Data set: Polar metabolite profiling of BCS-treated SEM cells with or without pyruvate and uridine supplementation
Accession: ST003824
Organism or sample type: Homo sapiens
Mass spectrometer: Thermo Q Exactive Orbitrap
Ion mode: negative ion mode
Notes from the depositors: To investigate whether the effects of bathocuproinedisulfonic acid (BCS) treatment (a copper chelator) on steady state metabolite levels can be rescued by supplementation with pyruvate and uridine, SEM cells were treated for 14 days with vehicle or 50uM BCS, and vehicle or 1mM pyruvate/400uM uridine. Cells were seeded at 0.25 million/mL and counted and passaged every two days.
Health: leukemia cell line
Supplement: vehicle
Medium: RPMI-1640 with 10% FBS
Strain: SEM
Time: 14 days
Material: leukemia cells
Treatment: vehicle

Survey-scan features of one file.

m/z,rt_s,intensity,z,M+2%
127.004,147,6.4e4,-,-
172.958,147,6.2e4,-,-
148.945,148,1.2e5,-,-
171.997,148,7.7e4,-,-
151.000,148,7.0e4,-,-
148.988,150,2.1e5,-,-
178.927,150,1.7e5,-,-
148.984,150,8.3e4,-,-
198.954,150,6.7e4,-,-
211.134,150,6.3e4,-,-
182.009,150,6.1e4,-,-
764.568,150,5.8e4,-,-
137.024,151,1.3e5,-,-
337.991,151,1.0e5,1,-
147.056,151,8.3e4,-,-
135.045,151,7.8e4,-,-
123.008,151,6.2e4,-,-
178.984,153,3.8e5,-,-
151.040,153,3.7e5,-,-
136.016,153,9.3e4,-,-
173.018,153,6.3e4,-,-
398.969,153,6.1e4,-,-
383.976,154,1.6e5,1,-
606.973,154,7.4e4,-,-
290.990,154,8.9e4,1,-
182.987,156,6.4e5,-,-
426.954,156,8.4e4,-,-
302.990,156,6.2e4,-,-
167.038,156,5.8e4,-,-
605.970,157,2.7e5,-,-
74.991,157,2.1e5,-,-
92.022,157,1.4e5,-,-
93.001,157,8.2e4,-,-
123.045,157,7.9e4,-,-
200.173,157,6.0e4,-,-
470.949,159,1.2e5,-,-
89.027,159,9.5e4,-,-
139.007,159,7.8e4,-,-
850.614,159,7.7e4,-,-
183.994,159,6.4e4,-,-
239.129,159,5.8e4,-,-
117.022,159,5.7e4,-,-
126.011,160,6.4e5,-,-
178.984,160,5.1e5,-,-
148.988,160,3.4e5,-,-
223.980,160,1.3e5,-,-
210.023,160,8.2e4,-,-
125.061,160,6.1e4,-,-
200.002,162,1.4e5,-,-
162.992,162,1.3e5,-,-
222.972,162,1.1e5,-,-
150.998,162,1.1e5,-,-
172.142,162,6.9e4,-,-
414.945,162,6.0e4,-,-
211.134,162,6.0e4,-,-
179.000,163,4.7e5,-,-
133.994,163,2.8e5,-,-
221.945,163,5.8e4,-,-
136.994,165,1.3e6,-,-
166.054,165,5.1e5,-,-
128.008,165,3.0e5,-,-
166.985,165,2.7e5,-,-
80.965,165,2.7e5,-,-
83.014,165,2.3e5,-,-
135.971,165,1.2e5,-,-
410.959,165,9.8e4,-,-
163.985,165,8.6e4,-,-
170.991,165,7.6e4,-,-
435.033,165,7.2e4,-,-
422.943,165,6.6e4,-,-
93.001,165,5.7e4,-,-
261.937,166,1.0e6,1,-
126.011,166,1.0e6,-,-
130.017,166,1.1e5,-,-
133.017,166,7.4e4,-,-
154.015,166,6.4e4,-,-
92.025,166,6.0e4,-,-
179.976,166,6.0e4,-,-
152.035,166,5.9e4,-,-
345.996,166,5.9e4,-,-
248.973,168,6.0e5,-,-
310.002,168,2.7e5,1,-
105.019,168,2.2e5,-,-
170.009,168,1.7e5,-,-
139.023,168,1.7e5,-,-
484.926,168,1.5e5,-,-
151.000,168,1.1e5,-,-
194.006,168,6.7e4,-,-
415.937,168,6.5e4,-,-
384.963,169,1.3e5,-,-
533.991,169,3.3e5,-,-
413.942,169,3.1e5,-,-
449.969,169,2.7e5,-,-
192.067,169,2.6e5,-,-
549.950,169,2.1e5,1,-
144.030,169,1.4e5,-,-
371.066,169,1.3e5,-,-
72.009,169,1.2e5,-,-
127.015,169,1.1e5,-,-
207.995,169,1.1e5,-,-
389.986,169,1.0e5,-,-
364.061,169,1.0e5,-,-
266.013,169,6.4e4,-,-
173.045,169,6.3e4,-,-
179.988,171,3.9e5,-,-
469.956,171,2.5e5,-,-
178.929,171,2.3e5,-,-
98.025,171,1.2e5,-,-
429.022,171,1.2e5,1,-
144.111,171,1.0e5,-,-
298.047,171,9.1e4,-,-
166.040,171,8.6e4,-,-
396.947,171,6.3e4,-,-
148.988,172,3.0e5,-,-
148.946,172,1.3e5,-,-
163.113,172,1.1e5,-,-
84.009,172,9.0e4,-,-
468.953,174,1.1e6,-,-
434.070,174,9.6e4,-,-
262.974,174,9.1e4,-,-
112.988,174,9.1e4,-,-
306.966,174,8.7e4,-,-
534.994,174,8.5e4,-,-
443.934,174,7.7e4,-,-
179.976,174,7.1e4,-,-
211.097,174,6.0e4,-,-
446.907,175,6.2e4,-,-
122.007,175,5.7e5,-,-
179.992,175,4.0e5,-,-
190.054,175,2.3e5,-,-
714.927,175,1.7e5,-,-
440.954,175,1.1e5,-,-
157.051,175,1.1e5,-,-
284.956,175,9.5e4,-,-
102.002,175,9.1e4,-,-
118.041,175,8.6e4,-,-
218.985,175,8.3e4,-,-
103.040,175,7.2e4,-,-
159.102,175,7.1e4,-,-
93.001,175,6.6e4,-,-
132.012,175,6.5e4,-,-
152.035,175,5.8e4,-,-
195.003,177,5.2e5,1,-
442.932,177,3.9e5,-,-
149.994,177,3.0e5,-,-
105.019,177,2.4e5,-,-
178.926,177,1.7e5,-,-
178.051,177,1.2e5,-,-
81.046,177,1.1e5,-,-
116.035,177,1.0e5,-,-
137.997,177,1.0e5,-,-
185.118,177,7.7e4,-,-
116.014,177,6.9e4,-,-
194.987,177,6.7e4,-,-
444.928,177,6.6e4,-,-
150.002,178,1.4e6,1,5
122.995,178,4.7e5,-,-
100.040,178,2.6e5,-,-
110.025,178,1.7e5,-,-
244.946,178,1.3e5,-,-
100.985,178,8.1e4,-,-
138.990,178,6.3e4,-,-
337.906,178,6.1e4,-,-
148.946,180,1.3e5,-,-
219.968,180,8.4e4,-,-
311.914,180,6.9e4,-,-
173.118,180,6.0e4,-,-
353.049,181,8.0e5,1,-
80.965,181,3.3e5,-,-
201.113,181,8.1e4,-,-
173.018,181,6.7e4,-,-
112.987,181,6.6e4,-,-
154.087,181,6.0e4,-,-
253.217,181,5.7e4,-,-
154.963,183,6.2e5,-,-
199.982,183,2.0e5,-,-
500.920,183,1.3e5,-,-
137.036,183,1.3e5,-,-
133.087,183,9.3e4,-,-
371.017,183,7.3e4,-,-
146.025,183,6.7e4,-,-
368.965,184,2.1e5,-,-
148.947,184,1.4e5,-,-
222.973,184,1.2e5,-,-
348.979,184,8.8e4,-,-
114.019,184,6.5e4,-,-
194.006,184,6.2e4,-,-
416.010,184,6.2e4,-,-
524.948,184,5.7e4,-,-
178.984,186,5.0e5,-,-
122.002,186,4.4e5,-,-
222.970,186,1.6e5,-,-
256.046,186,1.4e5,-,-
123.902,186,1.4e5,-,-
742.954,186,1.3e5,-,-
298.003,186,1.1e5,-,-
522.853,186,1.0e5,-,-
96.977,186,7.5e4,-,-
370.973,186,6.7e4,2,-
152.035,186,5.9e4,-,-
397.947,187,9.3e5,-,-
407.001,187,3.3e5,1,-
521.991,187,3.0e5,-,-
148.988,187,3.4e5,-,-
179.055,187,2.4e5,-,-
415.007,187,1.8e5,-,-
123.008,187,1.5e5,-,-
145.051,187,1.3e5,-,-
127.004,187,8.9e4,-,-
198.954,187,7.1e4,-,-
346.980,187,6.6e4,-,-
224.986,189,1.8e5,-,-
73.029,189,1.3e5,-,-
207.995,189,9.4e4,-,-
169.098,189,9.0e4,-,-
112.987,189,8.8e4,-,-
399.943,190,1.0e5,-,-
137.997,190,1.0e5,-,-
522.994,190,9.3e4,-,-
183.102,190,9.3e4,-,-
159.103,190,8.3e4,-,-
155.071,190,7.9e4,-,-
199.097,190,7.7e4,-,-
228.205,190,7.3e4,-,-
161.046,190,7.0e4,-,-
518.932,190,6.1e4,-,-
178.984,192,4.3e5,-,-
83.014,192,1.8e5,-,-
163.061,192,1.3e5,-,-
137.024,192,1.0e5,-,-
163.985,192,6.3e4,-,-
227.129,192,6.0e4,-,-
96.970,193,1.2e5,-,-
257.030,193,1.0e5,-,-
383.975,193,9.0e4,-,-
93.019,193,8.5e4,-,-
821.578,193,8.2e4,-,-
383.966,195,4.6e5,1,-
480.890,195,2.1e5,-,-
135.971,195,9.3e4,-,-
337.980,195,9.2e4,-,-
277.975,195,9.1e4,-,-
400.948,195,9.0e4,-,-
145.014,195,8.0e4,-,-
173.009,195,6.3e4,-,-
287.997,196,3.2e5,1,-
290.979,196,9.4e5,1,-
186.113,196,3.6e5,-,-
148.988,196,2.9e5,-,-
223.980,196,1.5e5,-,-
151.000,196,1.3e5,-,-
148.945,196,1.2e5,-,-
130.023,196,1.1e5,-,-
694.894,196,8.7e4,-,-
179.059,196,7.7e4,-,-
257.239,196,7.4e4,-,-
299.044,196,7.4e4,-,-
183.983,196,7.1e4,-,-
410.903,198,1.4e5,-,-
261.149,198,8.6e4,-,-
167.994,198,1.2e6,-,-
204.981,198,2.0e5,-,-
179.003,198,1.7e5,-,-
151.999,198,1.6e5,-,-
159.066,198,1.2e5,-,-
275.013,198,9.7e4,-,-
673.913,198,9.1e4,-,-
340.203,198,8.7e4,-,-
393.989,198,6.4e4,-,-
382.973,199,8.9e5,1,-
212.973,199,2.0e5,-,-
908.839,199,1.9e5,-,-
106.995,199,1.6e5,-,-
584.909,199,1.6e5,-,-
204.976,199,1.4e5,-,-
672.910,199,1.2e5,-,-
244.007,199,8.4e4,-,-
133.017,199,7.5e4,-,-
238.072,201,1.8e5,-,-
161.009,201,3.1e5,-,-
148.999,201,2.9e5,-,-
128.035,201,2.6e5,-,-
186.004,201,2.3e5,-,-
71.014,201,2.1e5,-,-
135.945,201,1.5e5,-,-
117.056,201,1.4e5,-,-
121.983,201,1.3e5,-,-
131.035,201,1.2e5,-,-
574.919,201,9.1e4,-,-
288.014,201,6.2e4,-,-
122.007,202,5.8e5,-,-
322.980,202,5.5e5,1,-
552.934,202,3.4e5,-,-
449.921,202,7.8e4,-,-
179.000,204,4.6e5,-,-
135.002,204,1.6e5,-,-
235.170,204,1.6e5,-,-
178.930,204,1.5e5,-,-
504.914,204,1.0e5,-,-
426.860,205,1.7e5,-,-
554.934,205,6.1e4,-,-
89.024,205,9.2e5,-,-
178.985,205,4.0e5,-,-
209.002,205,2.7e5,-,-
94.996,205,1.6e5,-,-
108.995,205,8.6e4,-,-
85.029,207,3.5e5,-,-
180.996,207,2.7e5,-,-
106.995,207,2.2e5,-,-
169.008,207,1.9e5,-,-
154.014,207,1.8e5,-,-
149.042,207,1.3e5,-,-
164.035,207,9.8e4,-,-
463.903,207,8.4e4,-,-
398.998,208,8.7e4,-,-
876.869,208,5.1e5,-,-
392.986,208,2.8e5,-,-
448.919,208,2.8e5,-,-
179.003,208,1.8e5,-,-
878.867,208,1.5e5,-,-
400.948,208,1.2e5,-,-
165.992,210,6.6e5,-,-
260.923,210,5.6e5,-,-
426.976,210,3.7e5,-,-
153.988,210,3.6e5,-,-
291.949,210,1.8e5,-,-
172.954,210,1.6e5,-,-
95.980,210,1.5e5,-,-
404.929,210,1.4e5,-,-
185.082,210,1.2e5,-,-
137.036,210,1.1e5,-,-
124.012,210,1.0e5,-,-
120.009,211,4.3e5,-,-
148.988,211,2.8e5,-,-
520.962,211,2.6e5,-,-
186.965,211,2.0e5,-,-
187.948,211,1.5e5,-,-
626.955,211,1.2e5,-,-
428.873,212,1.2e5,-,-
151.963,213,1.1e6,-,-
152.983,213,4.0e5,-,-
886.859,213,3.4e5,-,-
427.179,213,2.0e5,-,-
178.928,213,2.0e5,-,-
299.044,213,8.3e4,-,-
367.971,214,9.5e5,1,-
458.976,214,1.1e5,-,-
430.930,214,1.1e6,-,-
150.986,214,8.9e5,-,-
220.179,214,3.5e5,-,-
190.970,214,3.3e5,-,-
165.996,214,3.2e5,-,-
402.967,214,1.8e5,-,-
109.987,214,1.5e5,-,-
83.991,214,1.0e5,-,-
153.988,216,3.7e5,-,-
276.980,216,2.5e5,-,-
143.966,216,2.1e5,-,-
80.980,216,1.6e5,-,-
268.046,217,9.8e5,-,-
216.933,217,5.8e5,-,-
844.897,217,5.6e5,-,-
220.018,217,4.2e5,-,-
152.995,217,3.2e5,-,-
144.959,217,3.2e5,-,-
226.018,217,2.6e5,-,-
308.960,217,2.3e5,-,-
83.014,217,2.3e5,-,-
168.066,217,1.6e5,-,-
426.877,218,8.5e5,-,-
379.007,218,2.7e5,-,-
431.933,218,1.9e5,-,-
414.918,218,1.7e5,-,-
101.024,219,1.2e6,-,-
426.967,219,1.1e6,-,-
156.966,219,7.5e5,-,-
139.963,219,4.7e5,-,-
92.014,219,3.5e5,-,-
71.014,219,1.5e5,-,-
194.011,220,1.3e6,-,-
426.907,220,1.1e6,-,-
153.007,220,8.2e5,-,-
340.953,220,7.7e5,-,-
229.954,220,6.3e5,-,-
127.971,220,4.4e5,-,-
73.029,220,4.0e5,-,-
108.975,220,3.6e5,-,-
138.002,220,3.3e5,-,-
87.009,220,2.9e5,-,-
167.988,222,8.9e5,-,-
200.956,222,7.6e5,-,-
94.996,222,6.2e5,-,-
191.020,222,5.2e5,-,-
398.966,222,4.8e5,-,-
106.736,222,3.6e5,-,-
462.901,222,3.2e5,-,-
230.962,222,2.3e5,-,-
293.952,222,1.9e5,-,-
426.998,223,8.4e5,-,-
339.961,223,6.7e5,-,-
